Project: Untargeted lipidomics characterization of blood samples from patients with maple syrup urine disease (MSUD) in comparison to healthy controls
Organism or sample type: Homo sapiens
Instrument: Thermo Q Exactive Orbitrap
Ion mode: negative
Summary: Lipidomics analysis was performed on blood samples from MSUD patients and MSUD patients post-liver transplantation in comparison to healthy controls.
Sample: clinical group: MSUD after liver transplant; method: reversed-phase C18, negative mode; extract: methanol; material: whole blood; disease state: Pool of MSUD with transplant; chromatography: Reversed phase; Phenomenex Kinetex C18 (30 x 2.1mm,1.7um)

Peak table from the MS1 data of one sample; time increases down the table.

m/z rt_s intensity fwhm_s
449.2946 177 2.3e5 18
693.4503 177 1.5e5 4
749.5453 177 1.4e5 5
738.5078 177 1.3e5 6
683.5103 177 1.2e5 7
616.4712 177 1.1e5 3
762.5062 177 7.5e4 8
1411.8655 177 6.7e4 4
927.6817 177 6.4e4 3
614.3584 177 5.4e4 14
820.6058 177 4.6e4 5
804.5186 177 3.7e4 8
134.8933 178 1.4e5 12
363.3271 178 1.3e5 3
669.4508 178 1.1e5 4
785.5531 178 7.8e4 12
818.5912 178 7.4e4 9
520.3934 178 6.2e4 14
417.3398 178 6.0e4 19
496.2701 178 5.4e4 4
686.4849 178 3.9e4 4
458.2546 178 3.1e4 3
325.3112 178 2.4e5 4
830.4958 178 2.3e5 4
884.6017 178 1.5e5 10
709.5275 178 1.3e5 4
471.2619 178 1.0e5 6
873.6697 178 8.2e4 5
821.5168 178 6.8e4 3
743.5070 178 5.7e4 7
136.8903 178 5.2e4 10
848.6018 178 5.1e4 5
255.2467 178 3.3e4 5
611.3835 178 2.9e4 10
266.1513 178 2.8e4 10
798.5672 178 2.6e4 4
315.1451 178 2.3e4 14
505.3751 178 2.2e4 5
461.3634 179 2.7e5 4
1179.7369 179 2.6e5 4
1123.0798 179 2.2e5 3
450.2967 179 8.2e4 19
882.5860 179 7.9e4 12
766.5030 179 7.8e4 5
224.0273 179 4.6e4 15
552.4713 179 3.1e4 3
451.2916 179 2.9e4 11
403.3248 179 2.8e4 12
739.5845 180 2.5e5 4
736.6098 180 2.5e5 6
772.5148 180 1.4e5 4
716.5235 180 1.3e5 5
712.5667 180 1.2e5 3
806.5348 180 1.2e5 9
792.5172 180 1.1e5 5
561.4888 180 1.1e5 8
886.6189 180 9.2e4 6
507.4779 180 7.6e4 3
811.5695 180 6.8e4 5
712.4985 180 6.5e4 6
351.3269 180 4.8e4 6
726.5072 180 4.3e4 4
477.3584 180 4.3e4 3
722.5951 180 3.9e4 4
791.5075 180 3.3e4 3
822.5296 181 2.7e5 4
714.5075 181 1.3e5 6
768.5193 181 1.2e5 3
536.3810 181 6.7e4 14
681.4949 181 4.8e4 4
243.1599 181 2.4e4 5
841.5693 182 2.1e5 3
918.6159 182 1.7e5 3
873.5469 182 6.2e4 3
735.5971 183 9.8e4 5
808.5493 183 7.3e4 13
625.4682 183 4.5e4 5
327.1904 183 4.4e4 13
257.1393 183 2.9e4 20
744.5176 183 2.4e5 4
736.5684 183 2.2e5 2
985.4777 183 1.9e5 3
202.6342 183 1.9e5 3
848.5416 183 1.6e5 6
967.5504 183 1.1e5 3
353.2002 183 6.3e4 5
207.0115 183 3.6e4 5
183.0114 183 3.5e4 9
313.1745 183 3.5e4 13
910.4560 184 2.5e5 3
673.5296 184 2.2e5 4
445.3686 184 2.0e5 3
769.5611 184 1.9e5 5
849.5478 184 1.9e5 5
848.4874 184 1.3e5 3
892.5174 184 1.3e5 3
446.3735 184 1.3e5 3
327.2175 184 4.4e4 5
926.4713 185 2.1e5 3
784.5503 185 2.1e5 4
785.5833 185 1.8e5 4
770.5333 185 1.8e5 4
679.4718 185 1.7e5 4
680.4737 185 1.2e5 3
734.4780 185 1.2e5 3
829.5693 185 8.9e4 3
305.0231 185 8.5e4 8
660.4650 185 5.2e4 3
952.4804 185 4.9e4 5
295.2065 185 3.4e4 8
818.5333 186 1.6e5 4
1485.0132 186 1.3e5 4
685.4811 186 1.2e5 3
798.9551 186 1.1e5 3
805.6075 186 9.5e4 9
387.0263 186 6.6e4 20
221.0662 186 6.5e4 56
539.3259 186 6.5e4 21
425.1853 186 4.9e4 27
991.7087 186 4.5e4 6
1019.7380 186 4.4e4 4
437.2903 186 3.7e4 5
203.1372 186 3.4e4 4
705.4863 186 2.7e5 4
800.5458 186 2.2e5 6
681.4866 186 1.9e5 3
821.5541 186 1.7e5 5
899.5651 186 1.7e5 3
740.5244 186 1.0e5 7
535.3579 186 8.6e4 6
665.5004 186 7.0e4 4
913.7000 186 5.3e4 4
595.3779 186 5.2e4 6
747.4978 187 2.4e5 4
639.4845 187 1.1e5 4
391.3582 187 9.8e4 4
135.0437 187 3.0e4 6
778.5405 188 1.6e5 3
845.5884 188 1.1e5 4
475.3816 188 4.3e4 4
1013.7402 189 4.9e4 3
749.5115 190 1.5e5 4
653.4997 190 1.5e5 4
515.3888 190 1.4e5 5
661.5226 191 2.5e5 7
786.5655 191 2.2e5 4
658.4879 191 6.5e4 6
227.1284 191 5.9e4 10
307.1941 191 4.3e4 28
236.9708 192 2.0e5 5
810.5642 192 1.8e5 8
977.7289 192 1.7e5 6
309.1742 192 1.6e5 5
693.5304 192 1.6e5 5
327.2329 192 1.6e5 5
293.1791 192 1.4e5 9
533.3519 192 1.2e5 43
709.5184 192 1.1e5 5
975.7127 192 9.9e4 10
353.2001 192 8.7e4 7
187.0965 192 5.5e4 7
212.1286 192 5.0e4 43
241.1078 192 5.0e4 9
667.5153 193 2.6e5 7
134.8931 193 1.0e5 7
734.5145 195 2.6e5 8
481.4261 195 2.6e5 6
309.2070 195 1.6e5 3
159.0650 195 4.0e4 5
1223.7742 196 1.9e5 5
752.5935 196 1.4e5 4
165.0398 196 1.3e5 32
391.3048 196 5.8e4 7
821.5664 196 2.4e5 4
778.5362 196 2.2e5 4
726.5790 196 2.1e5 5
681.5308 196 1.4e5 6
1333.8343 198 1.8e5 4
1490.0554 198 1.2e5 4
926.6111 198 2.6e5 4
788.5479 198 1.7e5 9
415.3067 198 7.4e4 26
695.5466 199 2.2e5 5
1494.0856 199 1.8e5 5
1487.0870 199 1.6e5 2
1381.8545 199 1.4e5 4
840.6121 199 9.2e4 4
461.3486 199 8.8e4 20
297.0470 199 8.1e4 27
827.9934 200 2.3e5 5
918.6231 200 1.5e5 4
921.6402 200 1.2e5 4
509.3614 200 1.2e5 12
756.5532 201 1.6e5 4
709.5610 201 1.4e5 6
885.5518 201 7.1e4 7
413.2909 201 6.3e4 8
832.5487 202 2.5e5 6
928.6259 202 1.9e5 7
813.5396 202 1.6e5 4
742.5924 202 1.5e5 8
729.5982 202 1.0e5 7
231.0869 202 7.1e4 17
549.4251 204 6.2e4 9
297.2434 205 1.3e5 8
964.7073 205 8.8e4 9
1026.7721 206 2.5e5 5
1076.7874 206 1.8e5 6
699.4784 206 1.5e5 11
977.7299 206 1.1e5 5
1003.7488 206 1.1e5 5
1134.7879 208 2.6e5 5
927.6808 208 2.0e5 5
726.5813 208 1.8e5 4
959.7199 208 1.6e5 8
933.7034 208 9.6e4 9
862.6665 209 2.5e5 9
910.6927 209 2.0e5 5
987.7527 209 1.9e5 8
742.5738 209 1.8e5 6
639.5206 209 1.8e5 5
792.5834 209 1.5e5 10
720.6153 209 1.3e5 6
985.7366 209 1.0e5 6
917.7053 210 1.1e5 9
989.7669 211 2.6e5 6
728.5955 211 2.1e5 16
971.6799 211 1.7e5 5
1015.7187 211 1.5e5 5
893.7098 211 1.2e5 5
725.5747 211 1.1e5 6
375.2937 211 8.0e4 20
912.7065 213 2.7e5 5
928.7026 213 2.3e5 3
1125.8633 213 1.5e5 6
619.4829 213 1.3e5 10
1139.8754 213 1.3e5 11
1069.9272 213 1.2e5 9
825.6872 213 1.2e5 6
969.7347 213 1.0e5 8
425.1856 213 8.3e4 35
1013.7663 213 6.4e4 5
221.0664 213 5.6e4 9
902.8538 214 2.6e5 5
863.6792 214 2.3e5 4
1449.9772 214 2.2e5 3
750.6615 214 1.6e5 4
715.5441 214 1.6e5 4
606.4483 214 1.2e5 20
845.6109 214 1.2e5 12
847.6264 214 1.0e5 5
991.7817 214 9.4e4 6
865.6764 214 9.3e4 6
891.7001 214 8.8e4 3
1005.7694 214 8.7e4 6
840.5767 214 8.0e4 26
672.6292 215 2.6e5 3
760.6067 215 2.6e5 5
862.6923 215 2.3e5 3
958.7902 215 2.2e5 6
788.6387 215 2.0e5 5
943.7207 215 1.8e5 5
980.7709 215 1.4e5 9
762.6607 215 9.8e4 6
713.5708 215 7.7e4 5
149.0084 215 5.1e4 22
964.7368 215 1.4e5 3
837.6577 215 6.8e4 3
983.7422 216 2.6e5 4
956.7289 216 2.5e5 3
605.4464 216 2.5e5 16
729.6348 216 2.3e5 3
950.7273 216 2.0e5 4
923.7088 216 1.8e5 4
938.7223 216 1.7e5 5
1153.8924 216 8.3e4 8
1015.7848 216 7.1e4 8
166.9928 216 1.8e5 96
940.7357 216 1.2e5 4
678.6406 216 1.2e5 4
306.2010 216 9.4e4 67
948.7156 216 9.3e4 3
961.7690 216 9.0e4 5
921.6957 216 7.6e4 4
762.6231 218 8.9e4 5
870.6792 218 7.4e4 12
520.3517 218 4.3e4 14
812.6526 218 2.2e5 6
955.7611 218 1.9e5 5
950.7733 218 1.8e5 6
974.8231 218 1.7e5 3
904.8714 218 1.7e5 4
988.8372 218 1.5e5 3
790.6549 218 1.4e5 2
740.6753 218 1.2e5 3
932.9016 218 1.2e5 2
778.6928 218 8.2e4 5
737.4708 218 8.1e4 18
946.7873 218 7.1e4 9
674.2198 218 3.3e4 11
927.7283 219 2.5e5 3
754.6931 219 2.5e5 3
752.6778 219 2.0e5 6
1010.8164 219 2.0e5 3
1016.8072 219 1.9e5 3
890.7247 219 1.8e5 4
134.8934 219 1.8e5 15
662.6453 219 1.7e5 3
718.6718 219 1.4e5 3
699.5492 219 1.4e5 3
699.6277 219 1.3e5 4
953.7454 219 1.2e5 5
942.7535 219 9.8e4 4
136.8904 219 6.9e4 12
952.7410 219 6.8e4 5
673.5633 219 4.9e4 7
702.5450 219 4.3e4 8
870.6240 219 3.7e4 6
255.2448 219 3.5e4 27
841.5795 219 3.1e4 17
680.6568 220 2.0e5 4
706.6720 220 1.2e5 3
881.7007 220 1.0e5 4
691.5200 220 9.9e4 17
943.7600 220 9.6e4 4
395.3897 220 6.9e4 41
867.7115 220 6.4e4 3
481.4267 220 4.3e4 63
1001.8030 220 4.2e4 3
984.7599 220 8.2e4 2
595.5430 220 3.4e4 6
641.5730 221 2.7e5 10
720.6885 221 2.6e5 3
906.7057 221 1.5e5 4
670.6286 221 1.3e5 3
874.6674 221 9.1e4 13
869.7248 221 7.6e4 3
945.7783 221 7.4e4 3
704.5685 221 7.1e4 9
981.7753 221 4.0e4 3
688.5834 221 2.9e4 4
909.7292 222 2.2e5 4
936.7499 222 1.6e5 3
956.7671 222 1.0e5 6
911.7329 222 9.9e4 4
750.6990 222 6.8e4 3
381.3742 222 6.4e4 62
782.7250 222 4.9e4 3
613.5609 222 4.1e4 10
708.6880 222 1.9e5 3
935.7412 222 1.5e5 4
678.5541 222 8.0e4 6
962.7689 222 7.3e4 8
1083.8576 222 4.9e4 2
822.5747 222 2.9e4 12
417.3408 223 3.1e4 12
259.1554 223 2.5e4 6
445.3694 223 6.8e4 4
903.7499 223 6.1e4 2
936.7942 223 6.0e4 4
752.7134 223 5.2e4 2
383.1438 223 4.7e4 11
368.3619 223 3.9e4 12
421.2033 223 3.9e4 13
705.5721 223 3.8e4 6
379.1562 223 2.8e4 6
722.7039 224 2.1e5 3
677.5512 224 1.3e5 8
961.8072 224 1.2e5 8
764.7147 224 8.1e4 3
283.2582 224 6.2e4 4
986.7772 224 4.5e4 2
821.6329 224 3.2e4 3
765.5287 224 3.2e4 5
761.5589 224 1.2e5 8
834.7570 224 3.5e4 2
766.7300 225 4.9e4 3
403.3251 225 3.3e4 12
227.0148 225 2.9e4 6
311.1541 225 2.3e4 4
369.1276 225 4.9e4 8
353.3430 225 4.1e4 39
764.5590 225 2.9e4 8
788.6735 225 2.3e4 7
885.6747 226 4.9e4 2
467.4108 226 3.5e4 37
665.3565 226 2.7e4 4
311.1876 226 2.7e4 10
862.7876 226 6.4e4 3
847.7205 226 5.8e4 2
650.1398 226 4.0e4 8
906.6622 226 2.8e4 5
861.6751 227 1.6e5 3
911.6907 227 9.2e4 3
773.6344 227 8.7e4 17
835.6590 227 8.2e4 2
410.1622 227 5.6e4 10
423.4214 227 3.2e4 8
285.2710 227 9.1e4 67
453.3954 227 5.8e4 43
